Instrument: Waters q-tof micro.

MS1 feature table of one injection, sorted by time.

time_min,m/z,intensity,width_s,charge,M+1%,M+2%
0.53,239.106,4.4e3,2,-,-,-
0.55,258.109,2.9e3,3,-,-,-
0.55,137.046,2.0e3,2,-,-,-
0.56,118.086,1.1e4,3,1,8,-
0.56,241.155,3.7e3,3,-,-,-
0.56,173.081,2.3e3,2,-,-,-
0.56,280.092,2.1e3,3,-,-,-
0.56,140.068,2.0e3,2,-,-,-
0.56,122.071,8.7e3,2,1,5,-
0.56,162.113,5.1e3,4,1,12,-
0.56,144.048,3.6e3,2,1,11,-
0.56,327.199,2.1e3,2,-,-,-
0.56,265.111,1.9e3,2,-,-,-
0.56,85.028,1.8e3,3,-,-,-
0.57,187.097,4.4e3,3,1,11,-
0.57,131.118,3.7e3,2,1,9,-
0.57,321.130,4.9e3,2,1,11,-
0.57,133.086,4.1e3,3,-,-,-
0.57,239.149,3.6e3,3,-,-,-
0.57,146.118,2.9e3,2,-,-,-
0.57,156.042,2.5e3,2,-,-,-
0.57,116.071,8.3e3,5,-,-,-
0.57,277.104,4.4e3,2,1,13,17
0.57,283.175,3.9e3,3,-,-,-
0.57,261.130,3.5e3,2,1,20,-
0.57,305.156,2.3e3,2,-,-,-
0.57,160.034,2.1e3,2,-,-,-
0.57,136.062,1.9e3,3,-,-,-
0.57,298.097,1.8e3,2,-,-,-
0.57,195.122,1.8e3,2,-,-,-
0.57,217.104,1.7e3,1,-,-,-
0.57,365.158,1.5e3,2,-,-,-
0.58,260.186,5.3e3,2,1,13,-
0.58,202.180,3.7e3,2,-,-,-
0.58,152.071,3.2e3,3,-,-,-
0.58,89.060,1.8e3,3,-,-,-
0.58,335.146,1.5e3,2,-,-,-
0.58,296.066,1.5e3,4,-,-,-
0.58,132.102,2.5e3,3,-,-,-
0.58,176.066,1.9e3,2,-,-,-
0.58,291.121,1.5e3,2,-,-,-
0.58,170.081,2.3e3,3,-,-,-
0.60,226.179,1.7e3,3,-,-,-
0.60,585.371,1.6e3,3,-,-,-
0.60,288.216,1.7e3,2,-,-,-
0.61,120.081,4.3e3,5,1,8,-
0.61,302.196,1.6e3,3,-,-,-
0.63,243.182,2.0e3,3,2,37,-
0.63,485.358,3.7e3,3,1,34,-
0.64,193.158,1.5e3,3,-,-,-
0.65,228.196,3.4e3,3,1,17,-
0.65,250.179,5.1e3,3,1,20,-
0.65,266.152,1.9e3,3,-,-,-
0.65,175.148,2.7e3,3,1,15,-
0.68,263.081,3.0e3,2,-,-,-
0.69,471.304,3.8e3,3,1,36,-
0.69,460.269,2.0e3,3,-,-,-
0.69,453.168,1.6e3,5,-,-,-
0.69,415.211,4.1e3,3,1,38,-
0.70,119.085,1.7e3,3,-,-,-
0.72,120.086,4.1e3,1,-,-,-
0.73,344.281,1.5e3,4,-,-,-
0.74,343.296,1.4e3,3,-,-,-
0.74,240.231,2.4e3,3,-,-,-
0.78,280.137,3.1e3,2,-,-,-
0.79,435.295,5.3e3,3,-,-,-
0.79,505.223,3.0e3,3,-,-,-
0.79,200.237,2.3e3,2,1,23,-
0.79,480.353,1.5e3,3,-,-,-
0.79,452.322,9.7e3,3,1,29,4
0.79,317.197,7.1e3,2,1,21,-
0.79,550.281,1.9e3,2,1,30,-
0.80,436.300,1.7e3,2,-,-,-
0.80,457.278,1.5e3,3,-,-,-
0.82,526.859,1.6e3,1,-,-,-
0.83,214.253,3.5e3,3,-,-,-
0.84,526.374,1.8e3,2,-,-,-
0.84,274.275,2.2e3,2,1,16,-
0.85,698.357,5.0e3,3,1,41,-
0.85,691.257,7.7e3,4,1,36,18
0.85,711.352,3.4e3,3,1,42,14
0.85,675.277,2.0e3,2,-,-,-
0.85,697.342,1.7e3,3,-,-,-
0.86,653.301,4.4e3,3,1,35,-
0.86,526.361,2.9e3,5,2,62,-
0.86,675.285,2.8e3,4,-,-,-
0.86,288.253,1.4e3,2,-,-,-
0.86,670.327,9.7e3,4,1,42,-
0.86,230.247,1.4e3,5,-,-,-
0.87,468.390,2.7e3,4,1,20,-
0.87,512.414,2.0e3,4,-,-,-
0.87,372.312,4.6e3,3,1,28,7
0.91,301.142,6.7e3,3,-,-,-
0.93,448.341,4.5e3,3,1,30,-
0.93,489.226,4.9e3,3,1,40,-
0.94,534.284,1.6e3,3,-,-,-
0.96,424.343,5.1e3,5,-,-,-
0.96,474.353,1.9e3,2,-,-,-
0.97,228.269,6.0e3,4,-,-,-
0.97,494.323,1.6e3,3,-,-,-
0.98,332.331,4.2e3,3,1,27,-
0.98,441.188,3.4e3,3,1,22,-
0.99,425.214,3.0e3,3,1,26,-
1.04,450.357,3.2e3,3,1,27,-
1.04,338.340,1.4e3,4,-,-,-
1.05,327.382,4.1e3,3,-,-,-
1.05,288.290,2.3e3,2,-,-,-
1.08,466.327,2.0e3,4,-,-,-
1.11,497.347,1.4e3,1,1,19,-
1.12,476.372,3.0e3,3,1,35,-
1.12,732.550,1.8e3,2,1,25,-
1.12,450.363,1.4e3,2,-,-,-
1.12,688.519,2.5e3,2,-,-,-
1.13,284.329,1.8e3,3,-,-,-
1.14,644.495,3.1e3,3,1,34,-
1.15,228.232,5.1e3,3,1,20,-
1.15,688.531,1.4e3,1,-,-,-
1.17,600.468,2.9e3,3,1,42,12
1.17,572.454,2.4e3,2,1,33,-
1.18,572.449,2.0e3,4,1,38,-
1.18,556.442,3.8e3,3,1,31,-
1.19,104.107,1.5e3,4,-,-,-
1.21,512.417,4.7e3,3,1,33,-
1.21,352.322,1.9e3,3,-,-,-
1.21,495.388,1.5e3,3,-,-,-
1.22,522.356,1.0e4,3,1,24,10
1.22,434.339,2.6e3,6,-,-,-
1.22,659.288,1.1e4,3,1,32,-
1.22,451.363,1.6e3,4,-,-,-
1.24,695.363,1.1e4,3,1,44,-
1.24,681.342,4.1e3,4,-,-,-
1.24,710.396,3.4e3,3,-,-,-
1.24,452.373,2.2e3,5,-,-,-
1.24,256.300,4.5e3,4,-,-,-
1.24,468.388,2.5e3,3,1,41,-
1.24,684.370,2.1e3,3,-,-,-
1.25,428.374,6.9e3,5,1,30,-
1.25,697.370,1.4e3,3,-,-,-
1.26,424.363,1.6e3,2,1,31,-
1.26,407.336,3.5e3,4,1,26,-
1.28,363.310,3.3e3,3,1,33,-
1.29,480.345,8.1e3,3,-,-,-
1.31,481.349,2.6e3,3,-,-,-
1.31,319.286,2.2e3,2,1,23,-
1.32,556.458,1.9e3,3,-,-,-
1.33,506.359,1.8e3,6,1,31,-
1.33,614.485,1.6e3,3,1,49,-
1.35,482.360,6.4e3,4,1,29,-
1.36,570.457,1.4e3,3,1,52,-
1.37,330.336,6.9e3,1,1,26,-
1.37,526.432,2.2e3,3,-,-,-
1.37,338.342,1.6e3,22,1,24,-
1.38,621.307,1.5e3,3,-,-,-
1.38,330.339,6.6e3,2,1,27,-
1.38,438.299,1.4e3,3,-,-,-
1.39,508.375,1.8e3,3,-,-,-
1.41,603.378,4.4e3,5,-,-,-
1.41,563.663,5.5e3,2,-,-,-
1.41,1163.786,3.3e3,3,1,73,38
1.41,563.802,2.5e3,2,-,-,-
1.41,563.634,2.2e3,2,-,-,-
1.41,900.606,1.4e3,3,2,65,-
1.42,1148.316,3.9e3,2,-,-,-
1.42,301.188,2.4e3,3,-,-,-
1.42,647.370,1.7e3,3,1,38,-
1.42,482.405,1.5e3,2,1,29,-
1.42,582.393,4.2e3,3,2,59,-
1.42,866.604,2.6e3,3,2,98,-
1.42,863.595,2.2e3,2,2,69,-
1.42,604.381,1.4e3,2,-,-,-
1.43,653.389,5.6e3,5,1,43,-
1.43,104.107,3.5e3,4,-,-,-
1.44,295.302,1.5e3,2,-,-,-
1.47,429.378,1.8e3,3,-,-,-
1.47,377.327,1.7e3,3,1,28,-
1.48,428.375,6.8e3,3,-,-,-
1.50,454.390,1.6e3,3,1,36,-
1.51,672.526,1.9e3,1,-,-,-
1.54,326.307,4.2e3,4,1,21,-
1.54,628.501,1.4e3,3,-,-,-
1.56,436.355,3.4e3,3,1,28,-
1.56,584.474,1.7e3,4,1,38,-
1.56,525.378,4.1e3,3,1,19,-
1.58,256.264,2.4e3,3,-,-,-
1.59,540.445,1.9e3,2,-,-,-
1.61,222.179,2.1e3,1,-,-,-
1.61,525.370,1.6e3,3,-,-,-
1.61,109.101,2.4e3,3,-,-,-
1.61,422.266,2.1e3,5,-,-,-
1.62,431.386,1.2e4,3,1,26,4
1.62,250.178,1.1e4,3,1,17,-
1.62,266.171,7.6e3,3,1,12,-
1.62,173.133,7.1e3,3,1,13,-
1.62,237.149,5.3e3,4,1,18,19
1.62,362.304,3.8e3,2,1,22,-
1.62,209.153,3.4e3,2,1,12,-
1.62,338.342,2.2e3,14,-,-,-
1.62,149.133,1.7e3,3,1,18,-
1.62,209.176,1.6e3,3,-,-,-
1.62,107.085,1.5e3,2,-,-,-
